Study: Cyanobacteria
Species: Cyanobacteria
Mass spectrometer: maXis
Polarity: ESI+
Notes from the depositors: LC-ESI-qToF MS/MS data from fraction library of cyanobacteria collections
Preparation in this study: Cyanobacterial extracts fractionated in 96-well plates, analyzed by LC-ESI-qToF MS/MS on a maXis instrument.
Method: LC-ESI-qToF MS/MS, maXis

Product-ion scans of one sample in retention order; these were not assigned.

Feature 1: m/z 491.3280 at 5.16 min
m/e,relative abundance
152.9848,14
171.0606,13
194.0659,15
242.9865,13
243.1168,15
250.1892,14
261.7424,13
274.9966,19
288.9205,26
303.0098,15
308.1128,17
325.1758,16
377.1965,13
383.1019,14
392.9958,16
401.1628,15
403.9314,14
404.8118,18
419.1747,27
435.2190,17
442.1922,13
448.2006,15
464.8161,15
469.1853,16
483.1938,15
488.3650,15
489.3593,26
491.3337,100

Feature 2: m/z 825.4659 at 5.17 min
m/e,relative abundance
187.1102,11
226.9482,10
242.9276,11
283.2047,10
291.1055,13
316.1032,11
340.2129,12
362.2021,11
367.1843,10
369.1545,11
399.1205,10
439.1636,11
491.2641,23
492.2647,13
517.2768,19
639.3643,10
657.3613,18
660.3760,15
683.3806,11
697.3939,14
709.3950,13
739.4063,13
754.4188,11
779.4106,14
779.4504,13
780.4622,14
822.4946,18
825.4750,100

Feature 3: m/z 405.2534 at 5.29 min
m/e,relative abundance
163.9812,60
210.1403,87
281.1190,65
295.0951,57
301.0456,59
325.2119,57
326.9115,59
329.2658,68
343.2295,52
352.1198,56
375.7179,52
383.1876,100
390.7191,71
402.2957,63
403.2410,35
403.3135,74

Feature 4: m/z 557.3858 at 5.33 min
m/e,relative abundance
148.9307,9
153.0730,8
174.1431,8
202.0919,8
216.9251,13
217.0948,8
218.0828,7
219.1273,8
220.0959,10
221.0936,8
229.1541,8
235.2042,7
249.1320,9
270.2412,7
297.2482,8
444.3091,9
451.2547,9
482.5366,7
483.5338,7
485.7242,9
490.7941,11
495.3709,7
496.2849,7
496.3602,7
517.3214,9
525.3630,15
539.2890,8
557.3915,100

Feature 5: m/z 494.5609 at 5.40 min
m/e,relative abundance
109.1076,7
115.0353,5
155.0667,6
200.9397,6
226.9550,5
228.1227,6
270.3231,7
281.2454,6
288.9199,18
292.2676,5
341.2374,5
349.1197,6
359.2160,5
368.8980,5
383.1287,5
395.8608,5
413.3171,5
414.1334,5
440.2731,6
440.7075,5
445.3946,6
453.2955,6
457.3021,8
492.2157,5
492.2975,7
492.3345,7
492.7938,5
494.5659,100

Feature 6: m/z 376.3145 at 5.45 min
m/e,relative abundance
86.9610,23
106.0860,26
109.1022,22
140.1448,25
172.1145,61
173.1080,21
238.2199,45
242.9278,20
243.9338,26
279.1640,21
288.9234,20
295.7041,24
306.8883,21
308.1970,29
313.2694,21
327.1313,28
329.2149,27
330.1905,28
334.7265,20
354.3491,26
363.3320,35
372.3477,63
373.2773,27
373.3488,100
374.0575,24
374.2656,21
374.2993,33
374.3430,38

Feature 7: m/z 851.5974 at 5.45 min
m/e,relative abundance
113.0507,9
124.0704,9
142.0856,12
164.0781,9
209.0946,9
226.9531,9
298.9915,9
299.1876,10
308.1027,9
320.8842,10
389.2771,9
402.8447,9
470.1173,9
492.3089,9
496.3045,11
517.2782,9
569.3298,10
583.3464,9
601.4753,10
623.3496,10
711.6767,10
766.4152,18
805.4545,34
806.4500,14
833.4793,18
848.4952,9
849.5564,10
851.6090,100

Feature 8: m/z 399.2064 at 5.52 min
m/e,relative abundance
127.1437,63
130.1569,70
143.0979,100
173.1316,63
180.1025,75
216.9274,66
218.8896,70
223.1736,64
223.8043,70
233.1496,61
239.1340,67
242.9806,70
271.1527,64
286.3179,67
296.1663,64
310.2652,87
322.1724,73
332.2295,66
352.3403,84
358.2180,70
361.2487,61
366.2244,61
369.3194,70
381.3786,64
396.0319,87
396.3606,66
397.2549,98
397.3636,69

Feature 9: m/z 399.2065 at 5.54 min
m/e,relative abundance
106.0859,5
131.9727,6
133.1044,5
149.1402,6
172.1119,6
198.9928,7
271.1434,5
280.8723,5
284.2408,5
295.0039,5
301.0941,7
316.9042,6
319.1541,6
319.9083,5
337.2977,5
343.1781,5
350.2032,7
356.1945,5
356.2659,5
356.9854,6
359.0320,5
359.2356,6
372.1816,6
393.2290,7
396.3454,5
397.2922,5
397.3305,7
399.2102,100

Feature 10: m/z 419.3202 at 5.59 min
m/e,relative abundance
108.8459,3
123.1233,3
145.9397,2
149.0209,3
171.0611,3
224.1077,3
249.9185,3
264.1883,2
279.0804,3
284.1195,3
285.1300,3
290.2164,3
292.8974,3
298.1554,3
305.2585,3
332.1528,3
340.3961,3
347.6674,3
349.1830,3
350.8886,2
356.0812,3
379.2280,3
380.1276,3
384.2163,3
402.3529,3
402.7522,3
416.2176,3
419.3250,100

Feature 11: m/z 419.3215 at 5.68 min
m/e,relative abundance
158.9664,5
179.1152,6
190.2121,5
197.7729,5
239.0563,5
265.0750,5
286.1790,5
289.1220,5
350.2915,4
382.8712,5
383.3294,5
386.2898,5
391.2375,6
402.3386,5
403.2194,6
403.7506,5
410.2543,5
416.7571,6
419.3261,100

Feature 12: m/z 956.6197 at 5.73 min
m/e,relative abundance
158.9670,10
165.0144,8
193.1241,12
200.1588,9
219.1010,10
249.1825,11
259.0765,8
259.1342,9
288.9190,9
299.2762,9
319.0323,8
345.1447,10
363.1602,9
383.2334,9
391.0565,8
485.2291,9
498.9042,11
529.2941,12
622.4039,8
635.1131,9
639.4348,9
822.8022,8
855.5499,8
860.6623,9
895.5467,8
912.9300,9
940.1450,10
956.6300,100

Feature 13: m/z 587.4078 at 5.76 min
m/e,relative abundance
147.0788,6
159.1196,8
171.1023,6
248.7399,7
253.2355,7
281.2051,8
282.2707,6
313.2791,6
326.8965,6
343.0703,7
343.2988,6
382.8558,6
386.1531,8
441.2212,6
449.7601,6
454.8302,6
484.1866,7
496.8087,7
510.2000,7
512.8599,7
545.7835,8
550.0270,6
555.8012,7
556.1719,8
570.4922,7
584.3846,12
584.8117,6
587.4125,100

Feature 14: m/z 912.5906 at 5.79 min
m/e,relative abundance
187.0735,6
200.9567,7
201.1655,6
209.1224,6
227.0817,5
227.1057,5
234.1926,6
239.1274,6
297.1220,6
305.0360,7
347.1186,6
380.1355,7
430.9120,7
459.2935,6
461.3435,5
585.3605,5
600.3329,5
603.7214,7
652.8289,5
781.2552,7
876.0627,5
887.4141,6
900.5455,5
909.5237,5
909.6520,28
910.4319,6
910.6645,13
912.6024,100

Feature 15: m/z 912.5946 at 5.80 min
m/e,relative abundance
200.1620,5
207.1163,3
213.1568,3
226.9536,7
247.0389,3
252.2361,3
288.9187,3
294.9398,3
353.1396,3
383.2457,3
385.3211,3
406.2462,3
421.2018,3
431.9288,3
553.2245,3
561.4789,3
595.2242,3
646.5089,3
697.4299,3
713.1894,3
879.5059,4
880.5602,3
899.0234,3
908.3736,5
909.6521,21
910.5020,3
910.6443,9
912.6018,100

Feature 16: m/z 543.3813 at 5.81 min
m/e,relative abundance
107.0842,5
114.0918,4
141.0199,4
144.9389,5
179.0249,4
207.1736,6
226.9480,4
226.9947,4
256.9673,5
287.1644,6
305.0117,4
324.7022,6
338.8376,4
348.7221,5
421.1784,6
446.0754,6
462.3736,5
474.2332,5
481.3757,5
489.2579,9
511.3294,4
512.3558,7
513.8569,4
540.3406,7
540.8511,11
541.2864,4
541.3546,6
543.3869,100

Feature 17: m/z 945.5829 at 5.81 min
m/e,relative abundance
60.0760,8
174.9322,5
195.1207,6
203.1064,6
217.1704,8
287.1532,7
300.1483,5
315.0466,7
321.1940,5
448.2721,6
498.8962,5
543.1514,6
562.3138,5
575.2034,7
602.7195,6
634.8685,6
646.5140,6
687.3031,6
729.3464,5
787.7486,7
825.6259,6
829.9600,8
844.6030,5
861.5105,5
875.9509,5
899.7515,6
943.5688,8
945.5880,100

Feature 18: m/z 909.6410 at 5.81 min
m/e,relative abundance
149.0987,21
191.0257,17
199.0234,22
200.1642,47
243.1229,18
259.1707,32
304.1956,21
363.1418,19
371.1759,19
434.8867,21
509.2480,18
559.4908,17
561.3186,19
564.2172,18
583.1725,18
589.3690,19
598.3354,20
722.4183,19
740.4745,21
770.8611,32
777.4910,20
798.9419,19
857.4150,18
896.4888,23
902.4815,23
907.6393,28
907.8219,20
909.6483,100

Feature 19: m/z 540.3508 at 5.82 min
m/e,relative abundance
144.0801,48
160.0600,37
257.1810,38
279.0838,54
280.1486,34
283.2615,46
292.9008,44
320.1783,33
342.3118,39
346.8035,35
355.1319,45
417.7375,42
435.2603,36
447.9225,53
468.2287,34
472.9101,29
518.2192,46
520.3914,46
522.8457,69
523.4647,38
528.4850,42
537.3096,39
537.4111,35
537.4829,66
538.0294,43
538.4323,38
540.3537,100

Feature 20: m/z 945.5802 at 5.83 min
m/e,relative abundance
181.1224,6
226.9509,6
255.1617,5
288.9195,8
299.0667,5
317.2084,5
349.2574,5
363.9120,6
392.1716,5
419.3258,8
420.2140,6
420.9854,5
430.9149,7
434.2935,5
533.2534,5
626.2684,6
651.4117,7
674.3585,5
698.4550,5
743.4883,5
787.0505,5
810.5483,5
867.6191,5
878.5087,5
901.0233,5
942.6207,5
943.5598,6
945.5911,100

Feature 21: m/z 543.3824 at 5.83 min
m/e,relative abundance
111.1186,7
142.9382,7
145.0539,5
158.9591,5
160.0675,5
200.9482,5
266.2041,5
273.0167,6
276.1097,5
287.1635,5
294.1487,5
294.2238,5
315.8665,5
327.3071,5
373.1530,5
430.3338,5
445.7686,5
453.9356,5
459.2850,6
479.3519,6
480.3701,5
482.3629,5
482.7300,7
498.5006,5
513.7937,5
540.3620,9
540.8578,8
543.3875,100

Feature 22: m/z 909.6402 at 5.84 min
m/e,relative abundance
107.9632,9
132.8380,12
163.0700,10
201.1655,9
245.1159,11
259.1666,17
299.1252,12
300.0000,10
315.0501,13
315.1066,13
344.2068,13
362.9240,13
368.8638,9
375.2124,10
435.2561,9
469.2799,10
492.8871,14
567.2369,9
613.4070,13
703.9142,11
837.5045,9
854.3236,11
858.5458,10
865.4400,12
905.5962,10
907.6044,23
907.6663,9
909.6489,100

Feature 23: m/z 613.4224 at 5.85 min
m/e,relative abundance
99.0373,5
210.1463,7
259.2056,7
270.2819,5
279.1774,6
310.1987,5
354.2818,5
359.8773,8
371.1690,5
371.1958,6
439.0308,5
459.8619,6
475.2618,6
484.4203,6
510.1566,6
524.0715,6
524.3358,8
548.8020,5
551.9766,7
557.1691,5
557.9961,5
559.2943,5
569.2780,5
571.3119,5
598.4876,5
608.3596,7
611.4123,8
613.4296,100

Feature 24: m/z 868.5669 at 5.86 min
m/e,relative abundance
155.0646,4
181.0466,4
191.1774,4
200.1677,4
226.9542,5
230.1331,5
264.2698,4
273.1423,5
274.0112,5
288.9438,4
323.1592,4
362.9265,4
364.1824,5
406.7165,4
434.5143,4
468.1263,4
533.2755,8
536.3148,4
539.3330,4
551.8831,4
637.3831,6
669.8766,4
693.4273,4
736.9442,4
843.7953,4
864.5405,4
866.5826,6
868.5781,100

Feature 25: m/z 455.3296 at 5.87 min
m/e,relative abundance
61.0642,7
103.9569,6
147.1203,5
158.0800,4
204.0267,6
246.1051,6
306.6898,7
332.1934,6
353.1964,5
381.1962,5
387.7672,5
397.2250,5
400.2171,6
401.1891,5
410.8244,5
411.2843,4
411.5023,7
413.2404,5
413.7538,7
415.7478,6
424.3369,6
452.3196,6
453.7924,5
455.3356,100

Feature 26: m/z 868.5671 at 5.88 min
m/e,relative abundance
149.0961,2
176.9778,2
200.1666,2
201.1695,3
226.9539,3
260.0674,2
261.1822,2
262.9217,2
297.1801,2
299.0664,3
326.1198,2
355.1915,2
388.8404,2
425.3118,2
463.3108,2
463.9578,2
479.4037,2
499.1535,2
505.2497,2
549.9851,2
570.1929,2
619.2756,2
628.3264,2
637.2618,2
821.0057,2
843.8563,2
865.5125,3
868.5754,100

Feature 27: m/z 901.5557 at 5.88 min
m/e,relative abundance
67.8848,4
121.0257,4
173.9727,4
259.1696,4
260.1797,4
288.9205,8
331.2754,4
343.1687,4
387.2019,4
387.2502,4
403.2559,4
409.8476,4
434.2184,4
452.8674,4
460.3172,4
503.1585,4
566.8952,7
622.5037,4
628.8752,4
682.1109,4
744.3398,4
795.5081,4
813.3998,4
873.5075,4
898.0145,4
898.6083,5
899.6445,5
901.5621,100

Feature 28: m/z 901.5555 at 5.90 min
m/e,relative abundance
226.9518,10
227.0861,6
233.1912,7
237.0940,5
259.1706,5
260.1783,5
270.1924,5
325.2466,5
336.2045,5
351.0551,6
357.1514,4
357.2079,5
359.1711,5
431.2611,5
437.3126,5
470.2147,5
579.3665,6
623.3690,5
651.5466,5
764.8209,6
826.3673,5
851.4249,5
851.4913,6
872.4067,5
897.6255,7
898.5737,6
899.6245,6
901.5627,100

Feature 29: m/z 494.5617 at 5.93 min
m/e,relative abundance
107.0862,9
157.0630,7
204.0917,7
220.9432,9
226.9497,7
236.9690,9
249.1515,8
288.9268,9
289.9046,9
313.2759,7
355.3419,7
358.6883,8
376.3233,8
418.8770,7
421.2222,7
424.7255,9
433.7504,9
461.7576,7
475.3297,6
486.3351,7
491.7656,9
492.0348,7
494.5646,100

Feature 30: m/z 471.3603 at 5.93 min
m/e,relative abundance
88.9485,9
121.0630,7
173.0763,6
202.0329,7
289.2612,6
323.2622,8
329.2252,8
340.3484,6
361.9633,10
401.7345,7
409.3526,6
412.3132,11
419.2396,9
420.3441,7
420.3894,8
431.2672,8
444.7104,6
467.7938,12
469.1505,6
469.3076,7
471.3651,100

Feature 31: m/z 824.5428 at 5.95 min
m/e,relative abundance
155.1434,2
158.9715,2
162.0833,2
180.0878,2
187.1426,2
197.0908,2
223.1433,2
274.1341,2
315.1169,2
316.1104,2
333.9174,2
335.2570,3
337.9624,2
388.3206,2
442.8907,2
535.3044,2
563.2905,2
566.9189,2
591.4476,2
657.8461,2
701.4496,2
748.2811,2
811.4337,2
820.6033,2
822.2549,2
822.6028,3
822.8028,2
824.5499,100

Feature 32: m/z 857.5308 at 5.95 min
m/e,relative abundance
133.1041,5
217.1613,4
227.9519,4
243.9332,5
272.1229,5
301.0830,4
332.2050,5
359.1819,4
374.2445,4
382.2837,5
388.2599,4
419.3248,4
431.0148,4
446.2305,5
480.2625,5
543.3039,4
566.8857,6
641.3475,5
651.0956,5
658.8724,5
686.7496,4
720.4239,5
747.0732,5
815.5693,4
839.2380,6
854.5810,9
855.5096,7
857.5400,100

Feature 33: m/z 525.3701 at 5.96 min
m/e,relative abundance
101.0033,7
108.0831,9
160.1228,7
165.1270,7
215.0988,9
235.8734,8
265.1399,10
270.3138,8
283.1808,8
344.6755,7
347.3333,8
397.2436,6
415.2679,7
416.3960,6
481.3839,7
485.2732,8
493.3684,8
506.3462,7
522.3500,6
522.5945,69
523.3662,5
523.5980,56
525.3769,100

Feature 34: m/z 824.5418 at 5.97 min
m/e,relative abundance
115.0396,2
133.0835,2
147.1248,2
159.1348,2
181.0461,2
211.0584,2
226.9503,4
243.9395,2
288.9278,2
315.1053,3
338.2686,2
355.1467,2
357.9725,2
369.1465,2
505.8138,2
519.3051,2
560.4465,2
577.3528,2
582.4618,2
616.2490,2
644.4509,2
661.3578,3
718.3854,2
727.3847,2
821.4920,3
821.5452,2
822.5613,2
824.5493,100

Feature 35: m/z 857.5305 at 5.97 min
m/e,relative abundance
167.0712,4
191.0696,4
229.1072,4
245.0348,4
247.2046,4
255.1489,4
257.1777,4
259.1663,4
260.2156,4
300.1930,4
303.1897,4
343.1721,5
343.2440,4
359.2215,4
389.3156,4
432.2926,4
459.9504,4
492.8914,4
498.2339,4
515.8887,4
579.3676,4
647.3691,4
801.4495,4
804.5763,4
853.5016,7
854.5618,5
854.6069,6
857.5359,100

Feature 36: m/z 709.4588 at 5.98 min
m/e,relative abundance
108.9248,3
172.1115,2
183.1003,3
197.1132,2
226.9706,2
259.0576,2
371.1604,2
379.6544,2
385.9501,2
390.2310,2
429.1620,2
441.2382,2
444.3537,2
453.2658,3
497.3238,2
500.3282,3
576.1485,2
587.9395,2
632.7990,2
643.5217,2
658.3059,3
695.1297,2
701.8986,2
705.4742,2
707.3235,2
707.4581,2
707.5056,2
709.4648,100

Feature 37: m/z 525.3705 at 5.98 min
m/e,relative abundance
137.0567,4
206.1008,3
216.0690,3
249.1482,6
268.9709,5
270.3107,4
302.9264,4
334.3032,4
365.1353,4
381.1331,4
395.2473,5
431.8293,4
446.8447,5
462.3691,4
466.3142,4
505.4379,4
506.4629,4
507.4083,4
522.3177,5
522.6003,42
523.3535,8
523.5958,10
525.3757,100

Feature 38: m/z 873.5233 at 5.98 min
m/e,relative abundance
137.1313,9
147.0778,10
158.9638,10
186.0499,9
212.1062,10
213.1218,10
296.0355,8
299.1487,17
315.1030,13
317.2047,9
332.1962,9
344.2244,9
360.2124,9
395.2117,9
432.2181,9
504.2915,9
505.2723,9
563.3239,11
641.3226,10
742.4194,11
751.4912,11
797.4919,11
840.5339,52
841.5306,20
842.5190,11
869.5708,16
871.5179,14
873.5298,100

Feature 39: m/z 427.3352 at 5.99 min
m/e,relative abundance
131.9907,51
158.9636,53
167.0172,55
174.0909,58
220.9373,53
226.9509,100
252.1349,51
255.2411,68
272.1132,53
295.1357,49
301.1730,54
309.2944,51
327.8148,57
340.2162,49
341.1492,53
351.9102,60
358.1494,62
367.2297,60
381.2419,53
404.2631,58
410.4160,47
425.2859,54
425.3708,37
425.4065,68

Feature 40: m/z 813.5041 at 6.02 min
m/e,relative abundance
131.0844,5
167.0683,6
193.0825,5
220.9398,6
226.9568,5
228.1440,6
258.1707,6
280.8946,7
303.1892,7
306.8907,5
315.1377,6
343.1878,7
343.2137,5
347.2253,6
358.2354,5
390.2382,6
397.1519,6
447.9214,6
507.2998,5
552.0538,6
591.3839,6
634.5261,5
650.3434,6
746.4794,5
779.7524,6
810.5780,9
811.4846,9
813.5112,100

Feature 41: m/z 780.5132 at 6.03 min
m/e,relative abundance
61.9771,4
155.0714,4
221.0848,4
226.9539,4
227.0812,4
227.9606,4
299.2003,4
301.0895,4
313.1333,4
332.9977,4
333.1502,4
343.1315,5
383.2760,4
551.2872,4
556.3403,4
579.3043,4
609.3672,4
645.4150,4
651.3911,5
677.3831,5
680.7490,4
709.3878,4
737.4597,4
741.4370,4
745.5337,5
762.5223,4
777.4875,7
780.5222,100

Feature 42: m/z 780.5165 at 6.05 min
m/e,relative abundance
180.0902,2
183.0354,2
185.0386,2
200.1642,2
211.2075,2
242.0129,2
370.2404,2
379.3088,2
469.2820,4
470.2841,3
481.2918,2
537.7885,3
575.0687,2
585.4468,2
611.3386,3
674.8794,2
677.3994,2
683.4103,2
731.4411,2
745.0723,2
759.4814,2
759.6131,2
777.4739,11
777.5679,3
777.9714,2
778.4753,5
778.5936,2
780.5208,100

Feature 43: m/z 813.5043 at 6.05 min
m/e,relative abundance
109.0285,5
130.8499,5
131.0844,5
158.9639,8
181.0914,6
212.1001,4
226.9503,6
227.0829,6
263.1700,5
284.2566,6
308.2240,4
313.2613,5
329.2102,5
339.2108,5
359.2231,4
373.2331,4
387.1965,10
399.2448,5
513.2742,5
519.3373,5
613.1103,4
632.4828,5
634.8673,5
679.0629,5
793.6283,5
807.9089,5
811.5026,6
813.5110,100

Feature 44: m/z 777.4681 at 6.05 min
m/e,relative abundance
109.0991,34
143.1046,26
158.9589,25
190.0063,24
200.1650,28
203.1089,27
208.1195,30
224.1341,29
226.9540,54
237.0145,27
242.9208,27
386.0238,24
414.2300,26
455.2884,31
469.2773,43
518.2410,27
541.3000,24
555.3130,30
579.1465,26
611.3423,33
651.4048,25
691.4048,27
731.3500,25
759.5022,24
760.5495,30
775.4834,100
775.5634,55
777.4769,85

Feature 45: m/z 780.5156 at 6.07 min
m/e,relative abundance
158.9614,5
180.0832,4
183.0300,6
188.9516,4
220.9369,5
226.9503,9
228.1801,4
242.9217,4
292.1855,4
305.1711,4
313.3000,4
362.9173,4
461.2438,4
475.1428,4
475.3163,4
493.2619,4
509.2830,4
539.2154,4
541.2800,4
612.3371,8
621.4510,4
647.4897,5
666.8541,4
759.8983,5
763.0118,4
777.4756,18
778.4769,5
780.5212,100

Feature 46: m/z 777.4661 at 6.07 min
m/e,relative abundance
95.0866,49
200.1594,35
201.0325,70
226.9507,67
259.1714,54
263.1410,37
272.2408,37
303.2205,42
343.1364,39
350.1573,33
362.9212,43
385.1993,36
435.2346,37
470.1460,36
511.3059,34
541.2875,41
542.3002,30
552.4608,37
553.4201,38
571.3525,35
611.3126,40
612.3269,29
627.3884,35
691.4033,34
774.5435,68
775.5803,70
777.4706,100

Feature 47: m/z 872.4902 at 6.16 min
m/e,relative abundance
109.0264,7
110.9611,10
200.9507,13
225.1124,10
255.1167,9
388.0674,7
397.1877,7
430.9112,7
498.9061,7
510.3120,7
533.2797,12
547.1648,7
625.4410,8
667.3998,46
711.3528,8
714.0812,9
807.4791,7
814.8243,7
826.2992,8
838.8338,7
840.5370,19
846.4937,9
852.2933,10
857.5067,7
868.5656,9
868.6965,7
869.5555,11
872.5016,100

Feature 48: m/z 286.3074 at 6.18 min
m/e,relative abundance
117.8937,4
125.0919,6
153.1275,5
158.9992,5
169.1197,4
182.1644,4
207.9877,4
210.8791,6
219.8205,5
220.9384,5
227.1955,4
239.1242,5
267.1626,5
268.2566,4
268.2990,8
282.8060,4
282.9600,4
284.2099,4
284.2946,67
286.3113,100

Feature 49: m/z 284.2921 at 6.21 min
m/e,relative abundance
60.9934,3
107.0860,2
109.1012,2
117.9454,2
148.9380,2
149.1348,2
162.9147,4
174.1352,2
174.9108,2
182.1668,2
200.2062,2
212.1580,2
218.8329,2
219.1775,2
222.8756,2
229.9876,2
238.8777,3
244.8818,2
247.2417,2
268.2988,2
269.3035,2
282.2804,2
284.2942,100

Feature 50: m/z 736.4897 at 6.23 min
m/e,relative abundance
134.1159,1
158.9687,1
191.0994,1
200.1553,1
201.1693,1
226.9509,3
236.8979,1
260.1375,1
262.9277,1
269.1809,1
285.2437,2
288.9254,1
397.7507,1
398.2747,1
439.3330,2
479.2318,1
480.3876,1
559.4259,2
561.7791,1
563.3508,2
564.3542,1
621.4008,1
628.7043,1
640.4343,1
702.0813,1
715.5275,1
732.5305,1
736.4952,100

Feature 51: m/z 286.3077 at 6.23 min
m/e,relative abundance
74.9922,6
107.9650,7
113.1243,6
185.1087,6
203.1795,6
220.9308,8
234.9234,6
257.1005,8
282.0328,6
284.2938,65
286.3084,100
